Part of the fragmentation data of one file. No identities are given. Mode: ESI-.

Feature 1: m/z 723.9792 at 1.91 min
strong (>30%): 78.9576 292.8112 309.8156 324.7987 558.8972
medium (5-30%): 92.9269 94.9242 96.9681 134.0457 164.0711 245.7849 301.0275 310.8199 415.8839

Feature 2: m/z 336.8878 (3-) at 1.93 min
strong (>30%): 78.9577 96.9589 96.9681 198.9162 300.8648
medium (5-30%): 88.0394 89.0201 92.9269 94.9242 96.9209 146.0810 180.9066 216.9274 218.1029 255.2319
weak (<5%): 99.9248 116.9266 125.0339 128.0346 143.0452 156.9246 230.9620 276.8627 278.8567 282.8527 283.0174 301.0275 318.8729

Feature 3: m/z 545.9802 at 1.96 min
strong (>30%): 78.9578
medium (5-30%): 88.0394 92.9269 96.9681 134.0459 158.9250 164.0711 176.9356 210.9992 218.1031 240.0856 280.8624 312.9479 328.0464 346.0552 426.0171 429.9901 448.0072
weak (<5%): 59.0127 94.9242 96.9589 128.0346 198.9191 260.8927 272.9581 336.8830 344.8543 394.8895

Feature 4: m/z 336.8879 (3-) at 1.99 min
strong (>30%): 78.9576 88.0393 94.9241 96.9589 96.9681 198.9161 218.1027 300.8647
medium (5-30%): 71.0125 89.0198 92.9269 96.9210 116.9269 146.0807 180.9061 216.9275 255.2317 283.0165 301.0219
weak (<5%): 99.9247 143.0452 253.0048 276.0632 278.0584 278.8579 282.8498 318.8734 320.0503

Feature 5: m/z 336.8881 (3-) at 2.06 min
strong (>30%): 78.9577 88.0394 94.9242 96.9589 96.9681 146.0809 198.9162 218.1029 300.8649
medium (5-30%): 71.0125 89.0200 92.9268 96.9211 99.9250 116.9272 180.9071 216.9279 253.0052 255.2321 278.0575 283.0163 301.0219
weak (<5%): 143.0452 170.9612 276.0632 278.8565 282.8532 318.8734

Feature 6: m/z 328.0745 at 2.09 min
strong (>30%): 78.9577 96.9681
medium (5-30%): 96.9589 134.0456 208.1133 324.7981
weak (<5%): 88.0394 92.9269 120.0743 121.0813 128.0343 150.0159 164.0710 167.0433 181.0582 207.0376 221.0546 238.0815 292.8100 309.8147 310.8199

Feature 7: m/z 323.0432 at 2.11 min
strong (>30%): 78.9577 96.9681
medium (5-30%): 92.9269 138.0154 203.0819 240.0858
weak (<5%): 59.0126 111.0188 116.0495 134.0459 182.0792 241.0879 300.8194

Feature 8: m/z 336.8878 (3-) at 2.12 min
strong (>30%): 78.9576 88.0393 96.9589 96.9681 198.9162 218.1028 300.8649
medium (5-30%): 89.0199 92.9270 94.9242 96.9207 113.0349 116.9269 143.0445 146.0808 180.9068 216.9305 226.0810 255.2321 283.0165
weak (<5%): 74.0235 82.0286 99.0555 128.0346 182.0932 280.8568 301.0275 318.8734

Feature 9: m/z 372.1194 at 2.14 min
strong (>30%): 78.9578 208.1140 230.0941
medium (5-30%): 59.0127 96.9682 135.0965 231.0977
weak (<5%): 72.0084 74.0235 88.0394 92.9269 94.9242 120.0743 121.0807 128.0346 130.0488 132.0295 134.0457 134.0890 141.0155 145.0965 164.1230 209.1167 260.8882 300.8201 354.0257

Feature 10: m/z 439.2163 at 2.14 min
strong (>30%): 78.9578 208.1141 230.0943
medium (5-30%): 72.0077 75.0298 92.9270 94.9244 96.9681 116.9270 120.0746 121.0810 128.0346 135.0972 146.0904 158.9251 164.1232 209.1167 311.0907 344.8268
weak (<5%): 88.0394 89.0230 175.0477 176.9097 203.0824 208.1365 231.0977 234.8695 237.0916

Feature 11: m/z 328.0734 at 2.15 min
strong (>30%): 78.9577 96.9680
medium (5-30%): 96.9589 134.0456 208.1134
weak (<5%): 92.9267 120.0742 121.0805 150.0156 164.1227 181.0582 309.8144 324.7983

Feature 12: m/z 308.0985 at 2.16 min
strong (>30%): 78.9577 87.0074
medium (5-30%): 59.0127 96.9681 98.0598 134.0457 170.0457 210.9988 226.0675
weak (<5%): 88.0110 92.9269 103.9193 115.9196 128.0331 143.0452 188.8669 230.8560 247.8585 270.0097 271.8577 272.8662 292.8105

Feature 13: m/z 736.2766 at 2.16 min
strong (>30%): 78.9577 96.9681
medium (5-30%): 92.9269 94.9242 96.9589 128.0346 134.0457 190.0108 208.1107 216.7471 230.0903 300.8314 301.0107 320.1180 342.8147 531.2149 648.1512

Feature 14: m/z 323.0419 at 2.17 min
strong (>30%): 78.9577 96.9681
medium (5-30%): 92.9268 116.0495 203.0818
weak (<5%): 59.0127 74.0235 134.0457 138.0170 159.0925

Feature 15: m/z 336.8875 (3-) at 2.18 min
strong (>30%): 78.9576 96.9589 96.9681 198.9160 300.8649
medium (5-30%): 88.0394 89.0194 92.9266 94.9240 96.9208 116.9270 146.0808 180.9061 216.9302 218.1029 255.2318 282.8532
weak (<5%): 74.0235 143.0452 225.0635 226.0819 230.9620 253.0013 278.8565 280.8569 283.0167 300.0096 318.8734

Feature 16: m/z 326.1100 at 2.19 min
strong (>30%): 94.9242 134.0457
medium (5-30%): 59.0127 78.9577 96.9681 225.0632
weak (<5%): 92.9269 96.9589 135.0493 207.1088 208.1144

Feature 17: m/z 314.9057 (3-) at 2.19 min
strong (>30%): 78.9577 89.0232 96.9682 198.9162
medium (5-30%): 88.0395 92.9270 96.9589 195.0434 203.0825 216.9293 218.1030 225.0637 232.9757 255.2320
weak (<5%): 80.9640 91.0209 112.0137 113.0195 114.0271 116.0483 116.9270 134.0457 146.0809 188.9858 237.0171 271.0031

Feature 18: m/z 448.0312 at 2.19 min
strong (>30%): 78.9577 96.9681
medium (5-30%): 88.0395 134.0456 198.9160 208.1132 210.9987 238.9093 312.9478 346.0532
weak (<5%): 96.9210 128.0346 146.0810 180.9065 216.9287 218.1022 225.0633 230.0941 294.9351 306.0792 328.0695 429.9894

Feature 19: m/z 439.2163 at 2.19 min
strong (>30%): 208.1139 230.0941
medium (5-30%): 72.0078 78.9578 92.9270 120.0746 121.0810 135.0966 146.0906 164.1230 209.1161
weak (<5%): 73.0139 74.0235 75.0300 96.9682 231.0981

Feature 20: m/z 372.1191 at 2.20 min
strong (>30%): 78.9576 208.1135 230.0937
medium (5-30%): 59.0127 135.0963 145.0962 231.0978
weak (<5%): 72.0084 74.0232 88.0394 96.9681 116.9270 120.0744 121.0807 128.0346 134.0890 141.0155 164.1230 209.1167 230.8528 285.2275 290.1142 324.7986 354.0257

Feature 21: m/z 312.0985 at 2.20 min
strong (>30%): 230.0941
medium (5-30%): 78.9578 91.0209 134.0889 135.0966 231.0978 235.0193
weak (<5%): 59.0127 79.9560 80.9644 87.0074 96.9687 134.0457 162.1080 300.8201

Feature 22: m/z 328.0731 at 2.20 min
strong (>30%): 78.9577 96.9681
medium (5-30%): 96.9589 208.1138
weak (<5%): 120.0742 121.0807 134.0458 164.1230

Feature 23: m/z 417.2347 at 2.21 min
strong (>30%): 208.1139
medium (5-30%): 72.0078 75.0300 78.9578 96.9682 120.0746 121.0810 146.0907 164.1231 186.8648 209.1172
weak (<5%): 59.0128 73.0139 74.0235 89.0230 92.9269 125.0339 128.0331 147.0964 260.8836 322.8480 344.8268

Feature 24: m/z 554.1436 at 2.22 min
strong (>30%): 78.9578 96.9683 208.1142
medium (5-30%): 92.9271 203.0827 225.0638 230.0943 266.0717 292.8118 309.8115 323.0391 324.7990 327.0096 328.0736 332.0447
weak (<5%): 87.0074 88.0394 116.0497 120.0743 125.0339 134.0457 164.1230 209.1167 226.0673 310.8199

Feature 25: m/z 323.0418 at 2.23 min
strong (>30%): 78.9577 96.9680
medium (5-30%): 92.9268 116.0495 203.0816
weak (<5%): 74.0235 159.0928

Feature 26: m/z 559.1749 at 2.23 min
strong (>30%): 96.9683 292.8114 309.8105 324.7986
medium (5-30%): 78.9579 208.1138 230.0942 310.8199 328.0727 332.0436
weak (<5%): 128.0337 134.0457 230.8555 325.8011 351.8260 352.8282 426.8553

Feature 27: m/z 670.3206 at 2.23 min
strong (>30%): 208.1135 230.0937
medium (5-30%): 78.9576 92.9266 96.9681 120.0742 121.0807 134.0457 135.0964 209.1160 231.0975 439.2221 461.1990
weak (<5%): 72.0077 146.0904 164.1230 211.0025 225.0636 229.0894 230.0716 234.8695 301.0275 312.9485 429.9901

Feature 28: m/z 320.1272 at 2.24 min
strong (>30%): 89.0231 208.1139
medium (5-30%): 78.9578 92.9270 94.9243 96.9681 120.0737 230.0941
weak (<5%): 59.0127 72.0077 74.0235 90.0269 116.9270 120.0108 121.0807 128.0346 164.1230 203.0824 209.1167 260.8882 301.0275

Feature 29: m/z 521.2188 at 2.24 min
strong (>30%): 78.9577 158.9250 208.1140 230.0940
medium (5-30%): 94.9242 96.9681 120.0745 121.0807 135.0964 176.9342 231.0969
weak (<5%): 72.0077 92.9269 116.9270 128.0346 134.0457 150.0415 154.9264 164.1230 208.1365 209.1167 229.0894 238.8888 272.9581 309.8164 424.0041 439.2101 461.1985

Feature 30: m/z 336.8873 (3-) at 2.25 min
strong (>30%): 78.9576 96.9589 96.9681 198.9162 300.8647
medium (5-30%): 74.0235 88.0394 92.9269 94.9240 116.9270 180.9065 216.9296 218.1026 255.2319 300.0036
weak (<5%): 80.9640 128.0346 143.0452 163.9020 208.1140 225.0636 226.0856 253.0013 277.0062 278.8566 280.8569 282.8532 298.0114

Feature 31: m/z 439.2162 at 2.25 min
strong (>30%): 208.1139 230.0941
medium (5-30%): 75.0300 120.0746 121.0810 135.0967 146.0907 164.1232 209.1167
weak (<5%): 72.0078 74.0237 78.9580 92.9270 229.0894 231.0981

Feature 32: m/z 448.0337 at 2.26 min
strong (>30%): 78.9577 96.9681
medium (5-30%): 88.0396 134.0458 198.9160 208.1138 210.9990 238.9098 312.9480 346.0530
weak (<5%): 96.9212 146.0809 180.9068 203.0827 216.9288 218.1022 225.0633 230.0943 294.9359 328.0768 429.9879

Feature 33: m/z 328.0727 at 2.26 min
strong (>30%): 78.9576 96.9680
medium (5-30%): 208.1136
weak (<5%): 120.0744 134.0457 164.1228

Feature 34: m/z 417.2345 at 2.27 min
strong (>30%): 208.1139
medium (5-30%): 72.0079 75.0299 78.9578 120.0746 121.0809 146.0906 164.1232 209.1167
weak (<5%): 59.0128 73.0141 74.0237 96.9681 128.0344 147.0966 186.8659 322.8472

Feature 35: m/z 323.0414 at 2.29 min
strong (>30%): 78.9577 96.9681
medium (5-30%): 116.0497 203.0823
weak (<5%): 92.9269 159.0909

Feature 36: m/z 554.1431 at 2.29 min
strong (>30%): 78.9578 96.9682
medium (5-30%): 92.9271 203.0825 208.1139 225.0635 230.0942 309.8107 323.0409 324.7987 327.0092 328.0719 332.0438
weak (<5%): 74.0235 87.0074 94.9242 96.9210 116.0497 128.0346 130.0647 134.0457 135.0965 159.0908 164.1230 266.0714 292.8118 310.8199

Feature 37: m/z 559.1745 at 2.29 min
strong (>30%): 292.8114 309.8104 324.7986
medium (5-30%): 78.9578 96.9682 230.0940 310.8198
weak (<5%): 92.9271 208.1137 332.0429 351.8271 352.8326 426.8579

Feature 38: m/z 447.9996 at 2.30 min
strong (>30%): 78.9577 96.9681
medium (5-30%): 134.0456 198.9162 208.1134 210.9990 225.0632 238.9097 312.9481 346.0530 429.9885
weak (<5%): 96.9210 128.0346 180.9068 203.0816 216.9287 294.9356 328.0698 448.0061

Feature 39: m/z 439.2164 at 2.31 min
strong (>30%): 92.9270 208.1141 230.0943
medium (5-30%): 75.0299 78.9578 96.9682 120.0746 121.0810 135.0970 146.0912 164.1234 209.1141 211.1075 234.8695 311.0907
weak (<5%): 72.0077 74.0235 94.9242 114.0546 128.0346 158.9229 175.0477 176.9097 203.0824 229.0894 231.0977 301.0219 439.2199

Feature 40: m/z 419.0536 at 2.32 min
strong (>30%): 78.9577 181.0059 198.0305
medium (5-30%): 59.0127 72.0076 94.9242 96.9684 116.9270 125.0142 137.0149 162.0552 225.0636
weak (<5%): 61.9871 80.9640 92.9269 116.0497 118.0645 128.0346 129.0547 143.0452 158.9251 188.8632 192.8569 198.0097 199.0336 203.0824 208.1140 322.8468

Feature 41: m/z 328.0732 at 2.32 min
strong (>30%): 78.9577 96.9680
medium (5-30%): 134.0457 208.1133
weak (<5%): 92.9268 120.0743 121.0807 181.0578

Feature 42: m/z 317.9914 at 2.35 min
strong (>30%): 78.9577 96.9681
medium (5-30%): 96.9589 181.0057 198.0331
weak (<5%): 72.0077 92.9269

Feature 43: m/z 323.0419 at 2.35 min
strong (>30%): 78.9577 96.9681
medium (5-30%): 92.9269 116.0496 203.0820
weak (<5%): 159.0908

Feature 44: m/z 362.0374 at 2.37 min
strong (>30%): 78.9577 198.0304
medium (5-30%): 59.0126 72.0077 96.9683 162.0549 181.0054 199.0336
weak (<5%): 61.9871 88.0394 92.9269 94.9242 96.9589 128.0346 129.0547 134.0457 137.0165 140.0106 141.0155 150.0415 198.0097 208.1140 210.9993 280.0351 301.0275

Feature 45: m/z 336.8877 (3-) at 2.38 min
strong (>30%): 78.9577 96.9589 96.9681 116.9270 198.9164 300.8649
medium (5-30%): 89.0203 96.9210 114.9336 143.0452 180.9066 183.0759 198.0304 216.9270 255.2323 255.9911 301.0836
weak (<5%): 92.9269 94.9242 128.0346 139.0868 181.0034 200.0291 218.8763 278.8566 280.8569 282.8532 318.8734

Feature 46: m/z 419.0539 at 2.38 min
strong (>30%): 181.0060 198.0307
medium (5-30%): 72.0078 78.9577 125.0145 137.0148 162.0552
weak (<5%): 59.0128 96.9685 116.0498 116.9272 118.0646 129.0547 143.0452 199.0342 301.0219

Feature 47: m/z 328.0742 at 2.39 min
strong (>30%): 78.9577 96.9681
medium (5-30%): 134.0457 208.1136
weak (<5%): 92.9270 120.0744 121.0807 128.0348 129.0549 135.0493 150.0157 167.0437 181.0586 207.0384 208.9545 210.9492 221.0539 238.0784 309.8166 324.7993

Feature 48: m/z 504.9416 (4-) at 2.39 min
strong (>30%): 158.9251 408.0125
medium (5-30%): 176.9350 238.8928 272.9579 294.9373 406.9612 426.0171
weak (<5%): 174.9781 328.0462 335.0976 487.9813 504.9425 535.1799 536.1778

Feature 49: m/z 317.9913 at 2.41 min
strong (>30%): 78.9577 96.9681
medium (5-30%): 96.9589 181.0057 198.0332
weak (<5%): 59.0128 72.0078 92.9268 94.9241 102.0547 116.9270 128.0349 260.8887

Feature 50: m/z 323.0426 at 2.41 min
strong (>30%): 78.9577 96.9681
medium (5-30%): 92.9269 116.0497 203.0823
weak (<5%): 59.0127 111.0192 129.0547 134.0457 210.9992

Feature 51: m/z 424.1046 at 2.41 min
strong (>30%): 78.9578
medium (5-30%): 72.0077 96.9683 116.0498 158.9251 181.0062 198.0309 198.9159 200.0291 203.0824 210.9993 225.0639 301.0219 309.8105 312.9500
weak (<5%): 59.0127 74.0235 92.9269 94.9242 128.0346 129.0547 159.0908 162.0549 180.9068 230.0941 310.8199 323.0275 324.7986

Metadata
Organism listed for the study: Rattus norvegicus
Instrument: Thermo Q Exactive HF-X Orbitrap
Method: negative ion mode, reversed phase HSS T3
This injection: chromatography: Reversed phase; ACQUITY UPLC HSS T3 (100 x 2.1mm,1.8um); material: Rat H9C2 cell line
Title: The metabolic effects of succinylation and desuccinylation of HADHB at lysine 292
